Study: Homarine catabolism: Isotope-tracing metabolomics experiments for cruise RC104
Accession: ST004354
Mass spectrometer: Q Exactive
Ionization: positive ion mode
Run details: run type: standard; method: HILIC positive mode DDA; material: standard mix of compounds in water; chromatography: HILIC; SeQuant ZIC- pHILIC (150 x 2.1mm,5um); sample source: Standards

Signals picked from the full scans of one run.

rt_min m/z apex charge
0.18 195.1227 8.6e3 -
0.23 215.0887 9.4e3 -
0.26 147.0804 7.4e3 -
0.41 215.0872 7.8e3 -
0.46 83.0558 1.2e4 -
0.54 213.0938 6.8e3 -
0.68 195.1228 1.1e4 -
0.74 149.1172 7.5e3 -
0.76 215.0891 1.0e4 -
0.81 195.1226 1.0e4 -
0.83 95.0495 8.7e3 -
0.89 94.5458 2.1e4 -
0.94 83.0559 1.1e4 -
0.94 195.1225 8.0e3 -
0.96 94.5460 2.1e4 -
1.01 95.0494 9.0e3 -
1.24 115.5573 6.7e3 -
1.31 335.0103 9.5e3 -
1.34 415.2111 8.4e3 -
1.36 195.1227 8.7e3 -
1.39 460.2691 1.2e4 -
1.46 212.0740 7.2e3 -
1.49 432.2379 2.5e4 1
1.49 404.2065 2.4e4 1
1.49 268.1542 1.2e4 -
1.49 150.0267 1.0e4 -
1.51 135.0150 7.1e3 -
1.54 218.1387 1.1e4 -
1.54 307.0962 8.7e3 -
1.54 195.1227 7.7e3 -
1.56 213.0935 9.7e3 -
1.59 183.0781 2.6e4 -
1.59 387.1799 1.1e4 -
1.61 302.3051 6.7e3 -
1.64 226.1225 1.6e4 -
1.66 172.0967 2.1e4 -
1.66 204.0866 1.4e4 -
1.69 195.1226 8.5e3 -
1.69 97.0652 6.7e3 -
1.71 160.0968 1.8e4 -
